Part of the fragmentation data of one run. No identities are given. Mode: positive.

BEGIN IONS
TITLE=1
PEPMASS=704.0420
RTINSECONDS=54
644.0096 100
645.0065 29
646.0153 20
206.9697 12
399.8940 12
645.5027 10
403.1815 9
467.0485 8
580.7695 8
316.9552 8
129.0521 7
521.8121 7
643.9041 7
658.7787 7
482.9507 7
434.2238 6
318.9051 6
675.2917 6
622.0169 5
646.5080 5
246.9278 5
546.7538 5
END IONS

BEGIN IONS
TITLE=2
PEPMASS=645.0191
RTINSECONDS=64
645.0123 100
468.8102 29
474.6522 21
424.8379 19
597.1611 17
498.7536 14
599.7615 13
604.9295 12
494.8915 10
450.9453 10
504.8807 10
550.8331 10
END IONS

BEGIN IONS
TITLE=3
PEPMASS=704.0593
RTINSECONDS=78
644.0141 100
645.0038 13
613.7709 11
84.0807 9
641.9468 8
602.0388 7
644.7672 6
340.0058 6
481.1007 6
648.8377 6
638.7826 6
574.8377 5
645.9871 5
394.8625 4
END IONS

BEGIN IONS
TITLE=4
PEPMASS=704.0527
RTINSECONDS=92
644.0059 100
645.0190 14
354.9328 11
372.7829 10
403.2937 10
627.8218 10
403.9540 9
496.8173 9
455.9878 8
598.6959 8
331.9310 8
477.9972 8
644.4895 8
388.8787 7
453.9073 7
468.9194 7
685.9872 7
482.9409 7
84.9094 6
562.8875 6
643.9008 6
370.9596 6
450.7819 6
175.0318 6
516.7379 6
643.4708 6
644.7302 5
END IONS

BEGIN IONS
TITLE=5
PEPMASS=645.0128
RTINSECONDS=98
645.0157 100
411.0370 32
486.8663 25
276.8511 24
542.8129 21
188.9163 20
123.9773 20
622.0138 18
351.9671 14
129.0551 14
212.9221 12
640.0970 12
END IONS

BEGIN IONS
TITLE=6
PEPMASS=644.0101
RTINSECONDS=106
644.0089 100
290.9502 11
599.1624 8
522.8787 8
355.9336 7
508.8813 6
264.9140 6
459.8958 6
597.1182 6
364.8521 5
456.8754 5
132.9919 5
334.9606 5
602.0426 5
599.3286 4
378.9828 4
527.6302 4
END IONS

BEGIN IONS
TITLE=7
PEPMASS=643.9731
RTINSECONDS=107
525.8731 100
468.8788 85
281.9912 83
218.9631 75
465.7578 70
514.9474 70
295.1987 65
341.2482 63
406.8067 60
584.4068 60
586.1033 58
436.0662 55
455.9950 55
600.3862 55
406.9729 48
611.1711 45
126.9701 40
END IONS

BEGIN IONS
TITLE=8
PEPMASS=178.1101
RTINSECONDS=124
119.0495 100
152.0280 76
132.0861 46
91.0558 41
162.1055 40
101.0035 37
119.0903 30
152.9658 30
END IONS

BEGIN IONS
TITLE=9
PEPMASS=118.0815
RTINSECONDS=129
118.0855 100
85.9431 6
90.0464 5
END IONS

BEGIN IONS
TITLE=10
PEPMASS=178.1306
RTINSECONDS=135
119.0472 100
156.9695 84
166.9918 71
91.0517 59
116.0011 35
END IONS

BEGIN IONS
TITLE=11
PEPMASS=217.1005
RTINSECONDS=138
193.0028 100
187.9613 49
156.9760 44
170.9941 44
190.9636 44
186.9323 29
END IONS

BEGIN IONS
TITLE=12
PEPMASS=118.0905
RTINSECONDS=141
118.0865 100
117.0716 10
116.9715 8
117.1017 5
END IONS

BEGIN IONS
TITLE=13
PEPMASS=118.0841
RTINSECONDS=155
118.0865 100
91.0541 6
115.0526 4
END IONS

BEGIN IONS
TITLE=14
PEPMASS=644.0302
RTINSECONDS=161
434.4968 100
449.0647 93
579.8987 90
470.9671 86
155.0687 71
457.4990 69
342.9009 64
529.2178 64
583.0126 62
392.9716 60
253.0437 57
434.9914 55
449.0084 55
398.0459 52
602.0106 52
327.9654 50
444.9952 50
482.8964 50
604.7962 50
640.8865 50
313.0336 48
566.8000 48
610.8699 48
293.0723 43
397.3140 40
400.9474 40
564.8487 40
397.9875 38
END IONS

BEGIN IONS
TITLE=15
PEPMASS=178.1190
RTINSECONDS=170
119.0492 100
157.0637 31
91.0500 30
155.0606 29
121.1013 20
END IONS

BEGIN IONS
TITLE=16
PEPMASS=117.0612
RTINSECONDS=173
115.0559 100
94.9439 84
91.0542 80
END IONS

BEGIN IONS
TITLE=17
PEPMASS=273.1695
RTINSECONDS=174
273.1678 100
244.0368 13
257.8329 10
205.9523 8
250.9451 8
233.1240 8
230.8863 7
263.0951 6
215.0328 6
158.9276 6
222.9980 6
271.1498 6
131.0889 5
256.9303 5
232.9585 4
END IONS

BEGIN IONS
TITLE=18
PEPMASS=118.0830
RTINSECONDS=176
118.0858 100
100.0775 8
80.9929 7
115.0532 5
END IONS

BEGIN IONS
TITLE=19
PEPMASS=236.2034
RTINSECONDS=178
236.2001 100
207.0504 18
136.1196 11
158.9978 11
148.0483 10
212.8981 10
230.9592 10
116.0648 10
84.9592 10
176.1437 10
146.9934 9
223.9575 9
121.0933 9
176.0675 9
179.1012 9
101.0029 8
163.0391 8
217.1758 8
189.0461 7
131.0936 7
141.0263 6
219.0982 6
114.9516 5
END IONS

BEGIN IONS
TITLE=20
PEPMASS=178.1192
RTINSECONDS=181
119.0471 100
162.0444 54
114.9723 49
161.0445 41
END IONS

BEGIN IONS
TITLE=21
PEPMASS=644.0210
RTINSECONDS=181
644.0141 100
622.0207 11
414.8421 9
390.0048 9
431.1327 8
602.0558 7
636.9359 7
190.9674 7
369.0173 7
410.9235 7
484.0152 7
232.1014 7
641.3052 7
387.2135 6
579.1302 6
188.9170 6
500.9165 6
149.9915 6
261.1042 6
216.9450 6
426.8406 6
443.8408 6
448.2244 6
528.8854 6
640.9935 6
448.8019 5
595.8026 5
206.9054 5
END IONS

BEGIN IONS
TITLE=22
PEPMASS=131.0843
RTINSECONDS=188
131.0853 100
86.0946 15
129.0682 7
84.9586 6
113.9633 5
122.0214 4
END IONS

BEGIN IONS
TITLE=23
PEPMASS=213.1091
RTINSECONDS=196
213.1092 100
151.0971 15
190.9635 14
116.0037 13
201.1026 11
111.0865 11
135.1113 11
151.1140 11
153.1298 10
89.0640 9
145.0415 9
149.0941 9
179.1028 8
171.9585 8
129.0708 8
183.1393 5
END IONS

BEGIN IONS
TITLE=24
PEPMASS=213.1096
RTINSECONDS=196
213.1098 100
195.1350 14
134.8832 13
145.9964 13
144.0037 10
134.0812 9
97.9909 8
177.1066 7
84.9616 6
167.0101 6
201.8668 4
END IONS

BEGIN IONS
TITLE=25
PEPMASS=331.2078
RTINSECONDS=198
331.2100 100
329.1692 12
162.0614 9
213.1493 7
238.0618 7
243.1408 7
263.0527 7
271.0751 7
287.0138 7
329.2287 7
229.0811 6
329.2061 6
192.9206 5
274.1764 5
290.9739 5
326.9754 5
236.9665 4
END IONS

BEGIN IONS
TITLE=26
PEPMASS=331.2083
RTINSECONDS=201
331.2120 100
329.1956 12
280.9305 3
306.6875 3
135.0690 3
289.0500 2
307.1556 2
166.9466 2
275.1604 2
283.0715 2
310.0360 2
130.8914 2
274.9825 2
152.9397 2
177.0090 2
206.9342 2
314.0668 2
229.0900 2
186.9121 1
251.0747 1
136.0082 1
329.1263 1
END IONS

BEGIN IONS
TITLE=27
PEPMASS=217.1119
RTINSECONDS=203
86.0997 100
159.0773 100
181.0143 71
193.0374 58
188.9924 53
194.9359 45
176.0656 42
END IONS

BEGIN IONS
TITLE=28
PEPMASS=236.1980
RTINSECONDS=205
236.2014 100
108.8544 13
207.0595 12
137.9729 11
105.0683 10
87.0439 9
218.1979 9
230.9581 8
90.9772 8
215.8808 8
220.0495 7
138.0640 7
145.0122 6
150.1269 6
133.1000 6
221.1247 6
191.1484 5
234.1860 5
END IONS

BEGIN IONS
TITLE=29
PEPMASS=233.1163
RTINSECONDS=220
233.1158 100
163.1349 10
188.0876 8
210.9536 7
228.9520 7
138.0597 7
END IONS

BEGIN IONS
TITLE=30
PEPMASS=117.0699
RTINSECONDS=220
117.0696 100
115.0540 60
END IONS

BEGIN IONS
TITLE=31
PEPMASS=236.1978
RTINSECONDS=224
236.1997 100
188.9635 11
147.1164 10
171.8931 9
99.9855 9
166.8716 9
205.0804 8
152.9896 7
230.9187 7
109.1025 7
198.9949 6
139.1111 6
152.9697 5
211.9769 5
END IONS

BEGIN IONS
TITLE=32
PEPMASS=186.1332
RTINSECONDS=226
163.1153 100
145.1026 39
127.0935 26
181.1235 26
93.0381 17
79.0228 15
129.0734 14
164.1020 11
164.1206 11
181.9518 11
141.9509 10
174.9845 10
75.0284 9
117.8552 9
146.1055 9
117.0668 8
159.1025 8
77.0054 7
125.0981 7
147.0858 7
163.9348 7
129.0910 7
128.0937 7
167.0793 7
114.9722 6
132.1049 6
131.0892 5
149.9372 5
END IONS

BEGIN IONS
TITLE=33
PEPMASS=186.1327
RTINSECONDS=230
163.1134 100
181.1228 61
145.1027 27
164.1128 24
127.0894 15
186.1345 12
84.9615 10
161.0990 10
125.9749 9
75.0213 8
161.9699 7
178.0666 7
107.0541 7
182.1275 7
163.0722 6
119.0485 6
77.0018 6
181.9520 5
END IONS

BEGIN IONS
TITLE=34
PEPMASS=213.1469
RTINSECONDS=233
213.1455 100
143.9979 13
134.0923 13
179.0179 12
133.0896 8
192.0385 8
195.1154 7
200.0831 7
188.9232 7
195.0015 7
203.0891 7
176.1604 5
115.9973 4
END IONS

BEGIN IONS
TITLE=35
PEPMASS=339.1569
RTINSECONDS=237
339.1559 100
210.1282 13
198.9775 10
321.2023 9
326.0119 9
267.1761 9
91.0496 8
332.2176 8
337.0987 8
278.0660 7
150.9495 7
169.0105 7
141.0234 7
192.8858 7
337.1207 6
337.1828 6
145.0998 6
273.1357 6
294.9685 6
257.1269 5
320.2845 5
END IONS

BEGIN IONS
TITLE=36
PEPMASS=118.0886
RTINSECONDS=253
118.0862 100
96.5087 7
91.0515 5
END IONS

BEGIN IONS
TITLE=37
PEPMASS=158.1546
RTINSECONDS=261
158.1553 100
130.0884 13
116.0648 8
91.0560 8
139.9877 7
106.9927 7
131.0809 6
116.0021 5
88.0737 5
114.9671 5
125.0014 5
155.0582 5
113.9609 4
END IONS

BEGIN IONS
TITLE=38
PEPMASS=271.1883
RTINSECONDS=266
271.1887 100
128.0717 13
213.1439 10
161.1288 10
209.8937 8
222.0462 8
184.9749 8
228.9168 6
192.8477 5
END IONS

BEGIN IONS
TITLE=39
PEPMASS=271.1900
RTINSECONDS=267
271.1873 100
101.0702 8
142.9998 6
126.1005 5
213.0723 5
220.8930 5
188.9250 4
254.1448 4
240.9109 4
269.1598 4
247.0762 4
127.9344 3
159.0669 3
193.0009 3
END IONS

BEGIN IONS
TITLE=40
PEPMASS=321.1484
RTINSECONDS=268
321.1465 100
245.0479 14
272.0114 13
309.0409 12
181.1571 11
298.0096 9
307.9030 9
74.9318 8
195.0334 8
203.0804 7
213.0875 7
125.1332 6
312.1393 6
END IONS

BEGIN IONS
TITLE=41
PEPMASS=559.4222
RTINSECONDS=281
541.3897 100
99.0810 45
117.0922 44
542.4022 41
176.1417 40
309.2315 38
407.3016 34
175.1330 33
338.3498 30
158.8519 23
559.4250 23
252.9497 22
115.0664 21
101.0941 20
233.1812 20
118.1023 19
279.2001 17
538.0632 15
222.8936 15
512.9864 13
244.9610 13
272.2379 13
291.1893 13
301.0269 13
367.2612 13
543.4200 13
292.2057 12
302.9352 12
END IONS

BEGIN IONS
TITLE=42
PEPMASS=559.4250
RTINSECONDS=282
175.1333 100
541.3990 84
117.0904 81
233.1741 81
542.3885 57
291.2199 35
559.4232 35
518.4072 23
543.3902 22
298.1790 22
326.9953 20
251.1888 20
115.0694 19
394.9731 19
408.2593 18
426.3043 18
194.9276 17
293.9631 17
302.8494 16
516.8738 16
315.1763 16
349.2632 16
235.9111 15
353.0034 15
356.9132 15
512.8265 15
234.1759 14
269.9052 14
END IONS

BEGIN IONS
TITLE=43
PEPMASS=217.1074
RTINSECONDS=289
217.1047 100
197.1942 13
191.0847 11
141.0693 10
162.0895 10
117.0077 8
200.1400 8
105.0695 7
117.0680 5
91.0501 5
END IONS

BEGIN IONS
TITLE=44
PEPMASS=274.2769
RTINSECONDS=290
274.2775 100
239.9069 10
240.0023 9
195.0061 9
191.0867 8
243.0816 8
82.9439 8
250.9285 7
136.9711 7
END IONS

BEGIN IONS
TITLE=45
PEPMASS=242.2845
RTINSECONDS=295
242.2818 100
105.0317 9
142.1550 7
162.9702 6
172.9324 6
205.8620 6
225.1515 6
END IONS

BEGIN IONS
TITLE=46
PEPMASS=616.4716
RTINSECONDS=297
246.9207 100
245.9361 97
244.9314 78
225.9935 70
540.0015 65
599.4393 64
228.9073 63
331.9525 52
286.0684 51
413.9778 48
558.0298 46
227.9253 45
455.9974 44
199.1201 43
206.9804 42
274.9423 42
600.4380 42
241.9565 40
262.9348 40
333.9259 40
426.3149 40
559.1591 38
311.9450 37
415.9697 37
238.9808 36
249.9417 36
266.8759 36
268.9260 36
END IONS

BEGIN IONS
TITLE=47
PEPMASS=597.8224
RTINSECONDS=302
597.8207 100
117.0905 59
291.2173 52
175.1325 51
233.1731 30
339.1960 16
595.3527 15
117.0695 15
541.4010 13
261.1443 13
511.7852 13
184.1679 12
393.9312 12
408.3045 12
425.3142 11
460.7178 11
556.3248 11
578.8677 11
251.1942 11
468.7447 11
489.0118 11
118.0987 10
404.2211 10
439.2260 10
209.9406 10
383.2016 10
521.1998 10
462.7999 10
END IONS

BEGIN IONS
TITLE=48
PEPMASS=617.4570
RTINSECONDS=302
245.9375 100
540.0073 92
117.0906 87
413.9765 71
475.9905 69
269.9321 64
393.9711 56
558.0172 55
415.9796 47
243.9419 44
248.9157 44
455.9915 42
599.4384 42
329.9575 41
477.9924 41
351.9584 39
212.9108 38
246.9195 37
617.4597 36
287.9463 36
312.9337 36
204.9729 35
265.9482 32
175.1377 31
247.9320 31
334.9404 30
373.9645 30
349.9666 30
END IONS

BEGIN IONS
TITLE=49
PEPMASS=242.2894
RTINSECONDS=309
85.1021 100
177.9179 70
182.9848 64
133.0997 61
180.9839 61
170.9513 59
204.9732 57
194.9172 55
131.0863 48
205.0154 43
END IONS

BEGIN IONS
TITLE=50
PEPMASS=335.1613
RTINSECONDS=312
335.1606 100
333.1597 16
146.0722 8
220.9937 8
248.0437 8
231.0797 8
113.0576 7
313.2078 7
173.0397 6
246.8464 5
184.1384 5
227.2046 5
274.9076 5
319.2650 5
234.0640 5
END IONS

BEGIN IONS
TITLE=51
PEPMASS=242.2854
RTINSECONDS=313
242.2843 100
127.0549 13
148.9954 12
105.0470 11
237.0222 10
150.0391 6
178.9986 6
183.9307 6
END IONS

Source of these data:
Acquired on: maXis
Study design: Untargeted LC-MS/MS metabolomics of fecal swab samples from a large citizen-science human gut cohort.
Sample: run type: blank
Study: AmericanGut3K dataset
